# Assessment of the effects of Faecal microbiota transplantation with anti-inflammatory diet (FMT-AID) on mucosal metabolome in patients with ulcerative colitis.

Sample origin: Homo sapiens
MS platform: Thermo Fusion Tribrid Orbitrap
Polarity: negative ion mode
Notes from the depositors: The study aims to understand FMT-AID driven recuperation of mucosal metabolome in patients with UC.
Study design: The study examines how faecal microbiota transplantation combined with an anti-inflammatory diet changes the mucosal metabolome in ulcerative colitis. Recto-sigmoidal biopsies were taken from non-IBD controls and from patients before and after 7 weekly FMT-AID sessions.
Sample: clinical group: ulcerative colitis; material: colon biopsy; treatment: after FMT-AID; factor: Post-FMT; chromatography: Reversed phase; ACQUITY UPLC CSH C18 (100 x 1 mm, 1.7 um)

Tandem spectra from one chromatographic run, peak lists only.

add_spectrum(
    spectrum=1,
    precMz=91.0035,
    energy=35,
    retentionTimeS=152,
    MZ=[72.993,58.959,78.121,69.255,72.878,54.490],
    h=[1.00,0.60,0.57,0.51,0.50,0.48]
)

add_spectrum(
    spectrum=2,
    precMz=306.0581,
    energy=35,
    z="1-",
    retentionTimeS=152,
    MZ=[61.988],
    h=[1.00]
)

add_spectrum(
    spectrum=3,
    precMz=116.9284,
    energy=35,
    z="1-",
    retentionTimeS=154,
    MZ=[99.925,116.928,73.029],
    h=[1.00,0.91,0.12]
)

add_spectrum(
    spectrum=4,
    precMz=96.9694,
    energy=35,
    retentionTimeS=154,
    MZ=[79.957,78.959],
    h=[1.00,0.69]
)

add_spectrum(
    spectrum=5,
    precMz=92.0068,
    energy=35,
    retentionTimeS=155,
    MZ=[85.920,59.243,89.096,56.867,84.327,58.827,51.953],
    h=[1.00,0.96,0.94,0.93,0.90,0.86,0.85]
)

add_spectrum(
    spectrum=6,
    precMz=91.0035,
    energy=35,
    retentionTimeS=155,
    MZ=[72.993,55.014,66.924,81.659],
    h=[1.00,0.82,0.77,0.76]
)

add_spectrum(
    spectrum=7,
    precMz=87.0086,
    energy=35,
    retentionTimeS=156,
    MZ=[87.009,61.970,67.034],
    h=[1.00,0.24,0.21]
)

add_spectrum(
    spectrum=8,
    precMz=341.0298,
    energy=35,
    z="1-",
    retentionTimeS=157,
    MZ=[96.960,96.969,78.959],
    h=[1.00,0.26,0.10]
)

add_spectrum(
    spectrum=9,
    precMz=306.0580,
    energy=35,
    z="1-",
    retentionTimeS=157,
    MZ=[61.988],
    h=[1.00]
)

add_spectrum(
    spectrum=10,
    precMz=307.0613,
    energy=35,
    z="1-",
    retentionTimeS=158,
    MZ=[61.988,62.985],
    h=[1.00,0.03]
)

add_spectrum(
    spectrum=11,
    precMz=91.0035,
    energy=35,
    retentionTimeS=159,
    MZ=[72.993,71.525,63.831,52.588,55.682,54.927,77.623,73.535,77.013,82.431,77.416],
    h=[1.00,0.55,0.55,0.52,0.52,0.51,0.50,0.50,0.47,0.46,0.45]
)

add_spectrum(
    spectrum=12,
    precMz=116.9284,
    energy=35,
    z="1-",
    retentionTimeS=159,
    MZ=[99.925,116.928,73.029],
    h=[1.00,0.82,0.08]
)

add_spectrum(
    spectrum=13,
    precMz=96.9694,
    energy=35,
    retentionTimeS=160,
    MZ=[79.957,78.959],
    h=[1.00,0.66]
)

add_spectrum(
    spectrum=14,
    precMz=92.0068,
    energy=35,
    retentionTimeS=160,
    MZ=[73.156,80.415,88.754,59.522],
    h=[1.00,0.96,0.91,0.88]
)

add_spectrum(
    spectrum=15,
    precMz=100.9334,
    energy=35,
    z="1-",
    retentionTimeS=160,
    MZ=[50.344,73.578,96.542,99.342,59.674,95.548,97.418,83.731,74.162],
    h=[1.00,0.87,0.86,0.80,0.79,0.73,0.72,0.69,0.67]
)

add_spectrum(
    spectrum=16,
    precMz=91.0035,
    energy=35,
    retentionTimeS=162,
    MZ=[72.993,63.930,58.677,53.296,56.544,77.178,78.828],
    h=[1.00,0.45,0.43,0.42,0.41,0.37,0.34]
)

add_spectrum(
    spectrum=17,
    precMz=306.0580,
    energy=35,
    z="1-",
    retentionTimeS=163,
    MZ=[61.988],
    h=[1.00]
)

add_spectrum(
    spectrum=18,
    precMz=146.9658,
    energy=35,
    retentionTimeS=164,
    MZ=[61.988],
    h=[1.00]
)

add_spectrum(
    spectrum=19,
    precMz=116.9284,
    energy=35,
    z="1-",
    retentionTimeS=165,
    MZ=[99.925,116.928,73.029],
    h=[1.00,0.77,0.07]
)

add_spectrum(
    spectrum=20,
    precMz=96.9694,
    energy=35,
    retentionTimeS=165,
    MZ=[79.957,78.959],
    h=[1.00,0.62]
)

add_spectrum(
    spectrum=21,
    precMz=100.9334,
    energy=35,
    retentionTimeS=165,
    MZ=[55.535,72.095,73.108,75.086,93.669,54.554,74.656],
    h=[1.00,0.98,0.97,0.90,0.90,0.88,0.83]
)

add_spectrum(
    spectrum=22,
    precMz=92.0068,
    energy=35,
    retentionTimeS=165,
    MZ=[56.899,61.924,85.636,59.264,64.655,57.127,62.030,52.397],
    h=[1.00,0.86,0.84,0.82,0.80,0.79,0.79,0.71]
)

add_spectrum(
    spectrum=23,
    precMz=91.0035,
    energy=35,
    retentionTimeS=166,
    MZ=[72.993,66.970,79.090,53.947,50.897],
    h=[1.00,0.67,0.62,0.61,0.50]
)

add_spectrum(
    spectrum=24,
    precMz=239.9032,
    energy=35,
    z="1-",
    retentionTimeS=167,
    MZ=[173.537,51.075,74.173,112.819,100.189,141.799,111.663,55.865,108.552,56.813],
    h=[1.00,0.19,0.18,0.16,0.16,0.16,0.16,0.15,0.15,0.14]
)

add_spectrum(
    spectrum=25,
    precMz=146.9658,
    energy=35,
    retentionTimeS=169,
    MZ=[61.988,102.932],
    h=[1.00,0.03]
)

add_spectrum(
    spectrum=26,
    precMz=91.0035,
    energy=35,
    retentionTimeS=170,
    MZ=[72.993,54.112,69.717,77.065,79.204,59.817,70.866],
    h=[1.00,0.58,0.55,0.51,0.50,0.46,0.45]
)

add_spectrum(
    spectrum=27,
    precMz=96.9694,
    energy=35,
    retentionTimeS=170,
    MZ=[79.957,78.959],
    h=[1.00,0.60]
)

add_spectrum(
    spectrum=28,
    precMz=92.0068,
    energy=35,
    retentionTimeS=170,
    MZ=[57.415,52.397,73.367,63.638,59.620,82.575,75.871],
    h=[1.00,0.83,0.83,0.79,0.77,0.75,0.74]
)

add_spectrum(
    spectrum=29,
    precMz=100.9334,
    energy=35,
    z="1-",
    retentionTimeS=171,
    MZ=[88.758,52.830,57.034,69.443,56.587,60.573,50.802],
    h=[1.00,0.98,0.93,0.93,0.90,0.89,0.78]
)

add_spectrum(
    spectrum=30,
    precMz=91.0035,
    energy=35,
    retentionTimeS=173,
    MZ=[72.993,58.773,83.453,88.247,60.478,66.789,87.965,70.109,51.419],
    h=[1.00,0.82,0.81,0.79,0.78,0.78,0.76,0.73,0.73]
)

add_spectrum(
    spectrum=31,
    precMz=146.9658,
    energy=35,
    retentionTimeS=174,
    MZ=[61.988,102.932,101.024],
    h=[1.00,0.05,0.04]
)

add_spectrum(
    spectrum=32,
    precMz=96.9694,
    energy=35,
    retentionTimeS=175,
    MZ=[79.957,78.959],
    h=[1.00,0.58]
)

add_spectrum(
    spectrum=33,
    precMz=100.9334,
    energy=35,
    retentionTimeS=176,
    MZ=[57.034,96.742,67.126,59.253,74.821,70.721,77.676,54.872,70.654,66.324],
    h=[1.00,0.61,0.58,0.57,0.54,0.53,0.52,0.52,0.49,0.49]
)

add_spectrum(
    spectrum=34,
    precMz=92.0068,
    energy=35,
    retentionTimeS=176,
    MZ=[50.272,67.732,72.993,60.571,52.598,72.837,53.765],
    h=[1.00,0.89,0.84,0.84,0.81,0.78,0.76]
)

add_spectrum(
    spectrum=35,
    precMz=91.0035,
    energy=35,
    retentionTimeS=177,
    MZ=[72.993,65.848,62.856,76.903,51.752,84.957],
    h=[1.00,0.38,0.38,0.37,0.36,0.35]
)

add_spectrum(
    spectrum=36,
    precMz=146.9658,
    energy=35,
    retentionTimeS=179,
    MZ=[61.988,101.005,71.014],
    h=[1.00,0.04,0.04]
)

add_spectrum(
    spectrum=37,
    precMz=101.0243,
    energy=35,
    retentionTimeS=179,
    MZ=[61.276,54.345,59.768],
    h=[1.00,0.90,0.87]
)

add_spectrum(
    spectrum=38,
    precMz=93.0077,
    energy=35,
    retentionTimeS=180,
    MZ=[86.078,74.586,62.245,61.901,72.327],
    h=[1.00,0.97,0.91,0.87,0.80]
)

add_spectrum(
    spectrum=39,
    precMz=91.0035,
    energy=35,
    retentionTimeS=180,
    MZ=[72.993,51.386,87.651,66.875,70.086,79.687,58.998,60.497,61.378,80.383],
    h=[1.00,0.69,0.68,0.66,0.66,0.65,0.65,0.59,0.57,0.57]
)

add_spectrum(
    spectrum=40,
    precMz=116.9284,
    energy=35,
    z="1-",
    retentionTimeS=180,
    MZ=[99.925,116.928,73.029],
    h=[1.00,0.84,0.07]
)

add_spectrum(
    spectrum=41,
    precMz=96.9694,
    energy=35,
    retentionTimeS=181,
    MZ=[79.957,78.959],
    h=[1.00,0.54]
)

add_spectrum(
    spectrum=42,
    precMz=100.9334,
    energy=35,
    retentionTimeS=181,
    MZ=[100.933,84.951,88.111,61.032],
    h=[1.00,0.83,0.79,0.74]
)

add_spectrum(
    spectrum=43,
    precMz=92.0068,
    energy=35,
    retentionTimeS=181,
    MZ=[68.020,77.280,59.000,70.793,52.936,56.807,80.804,60.269],
    h=[1.00,0.99,0.97,0.96,0.95,0.95,0.94,0.91]
)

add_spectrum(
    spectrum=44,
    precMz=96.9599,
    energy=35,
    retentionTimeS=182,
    MZ=[96.960,79.957,78.959],
    h=[1.00,0.46,0.24]
)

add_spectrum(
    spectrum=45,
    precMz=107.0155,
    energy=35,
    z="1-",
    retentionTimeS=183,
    MZ=[95.740,80.148,53.786,58.022,62.721,63.460,72.585],
    h=[1.00,0.97,0.97,0.90,0.85,0.84,0.83]
)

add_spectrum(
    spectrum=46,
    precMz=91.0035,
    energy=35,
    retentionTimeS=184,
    MZ=[72.993,56.034,78.680,67.762],
    h=[1.00,0.63,0.61,0.56]
)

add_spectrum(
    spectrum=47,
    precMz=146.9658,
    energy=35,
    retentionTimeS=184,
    MZ=[61.988,102.932],
    h=[1.00,0.05]
)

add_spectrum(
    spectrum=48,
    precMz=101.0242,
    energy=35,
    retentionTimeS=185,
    MZ=[70.774,59.041,96.739,59.515,61.880,98.426,63.715,54.575,84.103,51.627,58.243],
    h=[1.00,0.99,0.98,0.92,0.89,0.87,0.83,0.82,0.82,0.77,0.75]
)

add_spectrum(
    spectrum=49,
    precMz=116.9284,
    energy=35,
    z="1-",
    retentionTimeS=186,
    MZ=[99.925,116.928,73.029],
    h=[1.00,0.84,0.07]
)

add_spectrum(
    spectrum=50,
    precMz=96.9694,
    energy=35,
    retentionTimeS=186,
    MZ=[79.957,78.959],
    h=[1.00,0.58]
)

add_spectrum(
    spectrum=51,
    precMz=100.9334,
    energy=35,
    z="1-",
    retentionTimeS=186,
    MZ=[57.034,54.539,68.088,65.759,59.865],
    h=[1.00,0.77,0.76,0.71,0.66]
)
